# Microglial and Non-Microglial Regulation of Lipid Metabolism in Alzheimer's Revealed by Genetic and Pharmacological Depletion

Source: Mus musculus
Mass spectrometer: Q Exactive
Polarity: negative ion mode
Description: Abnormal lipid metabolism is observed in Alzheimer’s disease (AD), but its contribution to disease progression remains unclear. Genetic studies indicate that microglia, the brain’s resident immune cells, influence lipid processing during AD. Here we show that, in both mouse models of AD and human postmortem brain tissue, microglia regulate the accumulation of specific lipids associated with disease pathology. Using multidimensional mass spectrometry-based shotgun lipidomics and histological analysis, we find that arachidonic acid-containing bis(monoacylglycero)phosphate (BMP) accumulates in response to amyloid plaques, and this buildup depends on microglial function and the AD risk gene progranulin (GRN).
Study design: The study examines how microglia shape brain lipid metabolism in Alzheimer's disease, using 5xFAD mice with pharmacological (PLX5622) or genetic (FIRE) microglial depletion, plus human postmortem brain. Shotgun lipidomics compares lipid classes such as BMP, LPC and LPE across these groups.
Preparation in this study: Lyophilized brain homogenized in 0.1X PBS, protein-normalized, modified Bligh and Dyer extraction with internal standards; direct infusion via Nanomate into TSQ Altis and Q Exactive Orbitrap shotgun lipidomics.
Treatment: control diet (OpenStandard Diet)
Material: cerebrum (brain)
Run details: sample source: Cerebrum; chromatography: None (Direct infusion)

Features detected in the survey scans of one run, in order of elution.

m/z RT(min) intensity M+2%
728.558 1.50 9.7e3 -
788.941 1.50 9.5e3 -
559.294 1.50 9.1e3 -
738.959 1.50 8.6e3 -
560.958 1.50 8.1e3 -
617.354 1.50 7.6e3 -
874.930 1.51 2.0e4 -
874.955 1.51 1.4e4 -
959.921 1.51 1.1e4 -
740.959 1.51 1.1e4 -
772.984 1.51 9.5e3 -
641.424 1.52 1.0e4 -
683.469 1.52 9.5e3 -
593.951 1.53 8.5e3 -
950.920 1.53 1.5e4 -
920.940 1.53 9.1e3 -
728.009 1.54 1.6e4 -
760.985 1.54 1.4e4 -
983.916 1.54 1.4e4 -
718.440 1.54 1.3e4 -
841.531 1.54 1.3e4 -
587.344 1.54 1.2e4 -
628.909 1.54 1.1e4 -
838.936 1.54 9.4e3 -
986.914 1.54 9.4e3 -
893.426 1.54 9.2e3 -
661.544 1.54 8.9e3 -
806.495 1.55 1.4e4 -
973.834 1.56 1.3e4 -
876.952 1.56 1.2e4 -
588.953 1.56 1.1e4 -
627.409 1.56 1.0e4 -
593.307 1.56 9.5e3 -
720.937 1.56 9.5e3 -
567.291 1.56 8.3e3 -
724.498 1.56 7.5e3 -
908.941 1.57 2.0e4 -
924.931 1.57 1.8e4 -
840.562 1.57 1.3e4 -
864.566 1.57 1.2e4 -
792.542 1.57 1.2e4 -
807.532 1.57 1.1e4 -
668.960 1.57 1.1e4 -
924.953 1.57 1.1e4 -
593.285 1.57 1.1e4 -
803.561 1.57 1.1e4 -
856.946 1.57 8.9e3 -
787.852 1.57 7.4e3 -
761.492 1.58 1.8e4 -
917.925 1.58 1.2e4 -
807.931 1.58 1.1e4 -
797.546 1.58 1.1e4 -
957.785 1.58 1.0e4 -
692.444 1.58 9.0e3 -
724.264 1.58 7.9e3 -
859.426 1.59 1.8e4 -
625.952 1.59 1.3e4 -
685.444 1.59 1.1e4 -
956.940 1.59 1.0e4 -
628.369 1.59 9.0e3 -
904.946 1.60 1.9e4 -
933.919 1.60 1.6e4 -
940.826 1.60 1.3e4 -
977.929 1.60 1.2e4 -
942.420 1.60 1.2e4 -
586.365 1.60 1.1e4 -
724.448 1.60 1.1e4 -
776.557 1.60 1.0e4 -
817.532 1.60 1.0e4 -
760.484 1.60 1.0e4 -
815.561 1.60 8.3e3 -
757.935 1.60 7.2e3 -
764.521 1.60 1.7e4 -
742.955 1.60 1.6e4 -
748.985 1.60 1.5e4 -
736.985 1.60 1.3e4 -
602.318 1.60 1.3e4 -
892.426 1.60 1.2e4 -
936.838 1.60 1.2e4 -
692.957 1.60 1.2e4 -
705.453 1.60 1.2e4 -
602.410 1.60 1.1e4 -
880.508 1.60 1.1e4 -
834.931 1.60 9.8e3 -
876.620 1.60 9.8e3 -
749.530 1.60 9.8e3 -
773.992 1.60 9.4e3 -
737.440 1.60 8.6e3 -
607.223 1.60 8.4e3 -
674.943 1.61 1.4e4 -
553.184 1.61 1.2e4 -
971.940 1.61 1.1e4 -
639.297 1.61 1.1e4 -
892.615 1.61 1.1e4 -
603.474 1.61 8.6e3 -
837.581 1.61 8.1e3 -
742.441 1.62 1.5e4 -
708.935 1.62 1.4e4 -
823.529 1.62 9.7e3 -
726.960 1.63 1.1e4 -
814.595 1.63 6.9e3 -
592.450 1.65 8.9e3 -
806.949 1.65 8.8e3 -
714.369 1.66 9.1e3 -
937.939 1.67 1.0e4 -
826.549 1.67 9.6e3 -
747.476 1.67 8.4e3 -
740.382 1.67 8.2e3 -
783.929 1.67 1.4e4 -
559.455 1.67 1.1e4 -
776.558 1.67 1.0e4 -
752.846 1.67 9.6e3 -
986.914 1.67 9.2e3 -
802.956 1.67 7.9e3 -
738.959 1.68 1.1e4 -
943.801 1.68 7.6e3 -
876.584 1.68 6.6e3 -
765.524 1.69 1.2e4 -
593.307 1.69 9.2e3 -
986.933 1.70 1.2e4 -
595.913 1.70 9.3e3 -
656.941 1.70 9.2e3 -
723.454 1.71 1.5e4 -
760.985 1.71 1.2e4 -
773.490 1.71 1.1e4 -
853.843 1.71 9.9e3 -
822.524 1.72 1.5e4 -
802.513 1.72 1.3e4 -
902.951 1.72 1.2e4 -
809.430 1.72 1.2e4 -
759.534 1.72 8.8e3 -
589.458 1.72 8.3e3 -
954.839 1.72 7.1e3 -
724.985 1.73 1.7e4 -
887.607 1.73 1.2e4 -
992.417 1.73 1.2e4 -
700.525 1.73 9.7e3 -
739.506 1.73 9.6e3 -
911.939 1.73 8.6e3 -
661.544 1.73 7.0e3 -
708.935 1.74 1.8e4 -
826.954 1.74 1.4e4 -
568.450 1.74 1.4e4 -
729.526 1.74 1.2e4 -
810.436 1.74 1.2e4 -
749.530 1.74 1.1e4 -
717.505 1.74 1.0e4 -
724.447 1.74 1.0e4 -
906.943 1.74 1.0e4 -
777.511 1.74 1.0e4 -
666.342 1.74 8.8e3 -
812.536 1.74 1.8e4 -
812.578 1.74 1.5e4 -
659.448 1.74 1.4e4 -
924.953 1.74 1.1e4 -
821.854 1.74 8.5e3 -
806.967 1.74 8.4e3 -
603.403 1.74 8.3e3 -
944.939 1.75 1.4e4 -
718.440 1.76 1.1e4 -
822.943 1.76 9.3e3 -
974.930 1.77 1.7e4 -
950.920 1.77 1.3e4 -
918.944 1.77 1.0e4 -
823.578 1.77 1.0e4 -
892.530 1.78 1.8e4 -
751.544 1.78 1.3e4 -
601.359 1.78 1.1e4 -
614.094 1.78 1.0e4 -
726.498 1.78 1.0e4 -
760.484 1.78 9.8e3 -
725.434 1.78 9.6e3 -
792.543 1.78 9.5e3 -
772.947 1.78 8.2e3 -
586.494 1.78 8.2e3 -
588.953 1.78 7.9e3 -
958.938 1.79 1.8e4 -
824.958 1.79 1.7e4 -
769.500 1.79 1.6e4 -
988.841 1.79 1.6e4 -
736.437 1.79 1.5e4 -
665.349 1.79 1.2e4 -
691.525 1.79 1.2e4 -
943.424 1.79 1.1e4 -
880.509 1.79 1.1e4 -
956.940 1.79 1.1e4 -
728.558 1.79 1.0e4 -
744.552 1.79 9.7e3 -
807.547 1.79 9.5e3 -
572.351 1.79 9.4e3 -
727.545 1.79 9.1e3 -
622.357 1.79 8.9e3 -
737.492 1.80 1.8e4 -
893.426 1.80 1.3e4 -
861.942 1.80 1.3e4 -
788.941 1.80 1.1e4 -
611.283 1.80 9.7e3 -
851.525 1.81 1.4e4 -
817.532 1.81 1.1e4 -
845.643 1.81 1.1e4 -
772.483 1.81 1.1e4 -
802.956 1.81 9.9e3 -
724.264 1.81 8.5e3 -
659.448 1.81 1.5e4 -
804.952 1.81 1.4e4 -
878.929 1.81 9.8e3 -
559.294 1.81 9.8e3 -
892.946 1.82 2.2e4 -
797.530 1.82 2.1e4 -
927.933 1.82 1.8e4 -
814.558 1.82 1.6e4 -
787.566 1.82 1.4e4 -
893.535 1.82 1.3e4 -
724.483 1.82 1.2e4 -
725.490 1.82 1.1e4 -
749.529 1.82 1.1e4 -
741.376 1.82 9.7e3 -
660.551 1.82 9.3e3 -
902.544 1.82 9.0e3 -
813.546 1.82 8.7e3 -
707.448 1.82 8.3e3 -
964.865 1.82 7.6e3 -
617.354 1.82 7.5e3 -
603.320 1.83 1.5e4 -
561.426 1.84 8.5e3 -
704.958 1.84 7.0e3 -
852.572 1.85 1.2e4 -
993.922 1.85 1.2e4 -
911.939 1.85 1.2e4 -
718.463 1.85 1.1e4 -
920.942 1.85 1.1e4 -
724.964 1.85 9.8e3 -
567.291 1.85 8.3e3 -
971.940 1.86 1.3e4 -
994.915 1.86 1.2e4 -
588.953 1.86 8.3e3 -
776.957 1.87 1.6e4 -
858.943 1.87 1.4e4 -
943.801 1.87 8.6e3 -
868.560 1.87 7.6e3 -
902.950 1.88 9.8e3 -
856.946 1.88 8.8e3 -
718.440 1.88 7.8e3 -
750.498 1.88 1.7e4 -
618.446 1.88 1.2e4 -
822.524 1.88 1.1e4 -
776.557 1.88 9.8e3 -
943.424 1.88 9.4e3 -
922.937 1.88 9.3e3 -
842.588 1.88 8.7e3 -
685.500 1.88 8.4e3 -
628.368 1.88 8.2e3 -
623.351 1.88 8.0e3 -
808.946 1.88 8.0e3 -
871.947 1.88 7.7e3 -
676.963 1.88 7.4e3 -
978.921 1.89 1.5e4 -
834.559 1.89 1.5e4 -
761.993 1.89 1.4e4 -
790.956 1.89 1.3e4 -
821.542 1.89 1.3e4 -
806.931 1.89 1.2e4 -
721.500 1.89 1.2e4 -
731.521 1.89 1.0e4 -
957.785 1.89 1.0e4 -
739.506 1.89 1.0e4 -
765.524 1.89 9.5e3 -
823.578 1.89 9.3e3 -
744.551 1.89 9.2e3 -
820.560 1.89 8.3e3 -
815.562 1.89 8.1e3 -
822.942 1.89 6.8e3 -
876.951 1.90 1.3e4 -
797.545 1.90 1.1e4 -
773.490 1.90 9.0e3 -
720.937 1.90 7.7e3 -
792.542 1.91 9.6e3 -
896.978 1.91 9.1e3 -
642.447 1.92 8.5e3 -
933.920 1.93 1.1e4 -
728.557 1.93 9.5e3 -
861.546 1.93 7.6e3 -
959.921 1.94 1.2e4 -
760.984 1.94 1.1e4 -
602.324 1.94 9.6e3 -
780.528 1.94 9.4e3 -
984.934 1.94 7.3e3 -
701.943 1.94 7.1e3 -
742.441 1.94 9.5e3 -
620.416 1.95 9.4e3 -
726.960 1.95 9.4e3 -
928.925 1.96 1.3e4 -
803.561 1.96 1.0e4 -
860.432 1.96 9.5e3 -
880.509 1.96 8.6e3 -
718.463 1.96 8.4e3 -
878.928 1.96 8.3e3 -
842.433 1.96 6.7e3 -
842.948 1.97 2.2e4 -
836.941 1.97 1.6e4 -
625.952 1.97 1.0e4 -
809.430 1.97 1.0e4 -
872.940 1.97 1.0e4 -
595.913 1.97 9.4e3 -
651.385 1.97 9.0e3 -
842.526 1.97 8.8e3 -
807.532 1.97 8.6e3 -
939.832 1.97 6.5e3 -
606.962 1.97 6.1e3 -
735.477 1.98 1.1e4 -
704.958 1.98 9.9e3 -
853.843 1.98 9.5e3 -
772.983 1.98 8.9e3 -
768.437 1.98 8.8e3 -
823.529 1.98 8.5e3 -
668.961 1.98 8.4e3 -
838.936 1.98 8.0e3 -
944.918 1.98 7.9e3 -
731.521 1.98 7.3e3 -
822.943 1.99 1.0e4 -
728.009 1.99 9.4e3 -
938.929 1.99 9.1e3 -
717.505 1.99 6.8e3 -
737.440 1.99 6.8e3 -
674.948 2.00 1.4e4 -
813.580 2.00 6.6e3 -
568.967 2.01 9.8e3 -
906.942 2.01 9.3e3 -
679.504 2.01 9.1e3 -
876.584 2.01 7.9e3 -
810.436 2.01 7.8e3 -
874.604 2.01 7.4e3 -
877.936 2.01 6.9e3 -
861.545 2.02 1.1e4 -
733.932 2.02 1.0e4 -
759.534 2.02 7.3e3 -
725.434 2.02 7.3e3 -
871.947 2.02 6.0e3 -
876.620 2.03 1.6e4 -
901.541 2.03 1.6e4 -
866.501 2.03 1.6e4 -
739.000 2.03 1.5e4 -
724.985 2.03 1.2e4 -
808.946 2.03 9.7e3 -
586.494 2.03 9.2e3 -
749.529 2.03 8.9e3 -
835.564 2.03 8.6e3 -
700.525 2.03 8.4e3 -
668.443 2.03 7.9e3 -
773.490 2.03 7.3e3 -
863.609 2.04 1.8e4 -
892.615 2.04 1.3e4 -
626.443 2.04 1.0e4 -
654.945 2.04 9.4e3 -
741.428 2.04 7.3e3 -
617.809 2.09 7.4e2 -
617.695 2.11 8.9e2 -
617.756 2.25 2.0e4 -
617.737 2.25 1.8e4 -
617.701 2.25 1.3e4 -
617.719 2.25 1.2e4 -
617.766 2.25 1.1e4 -
617.776 2.25 9.5e3 -
617.786 2.25 9.3e3 -
617.728 2.25 9.1e3 -
677.650 2.25 9.1e3 -
617.710 2.25 8.9e3 -
617.815 2.25 8.8e3 -
617.825 2.25 8.7e3 -
722.512 2.82 1.8e4 -
705.432 2.83 1.8e4 -
761.491 2.83 2.2e4 -
567.957 2.84 2.1e4 -
806.544 2.84 2.0e4 -
812.541 2.84 1.7e4 -
758.967 2.85 1.7e4 -
648.974 2.86 2.2e4 -
636.971 2.86 1.9e4 -
942.942 2.87 1.8e4 -
702.513 2.87 1.8e4 -
896.979 2.87 1.7e4 -
733.932 2.89 2.2e4 -
772.966 2.89 2.1e4 -
575.442 2.89 1.9e4 -
888.953 2.90 1.9e4 -
983.917 2.90 1.9e4 -
840.562 2.90 1.9e4 -
917.925 2.90 1.6e4 -
676.964 2.90 1.8e4 -
773.530 2.90 1.7e4 -
872.959 2.93 1.9e4 -
778.899 2.94 2.0e4 -
643.947 2.94 1.9e4 -
984.823 2.94 1.9e4 -
770.525 2.95 2.2e4 -
826.513 2.95 2.1e4 -
577.261 2.95 2.1e4 -
616.967 2.95 2.0e4 -
901.542 2.95 2.0e4 -
844.560 2.95 1.9e4 -
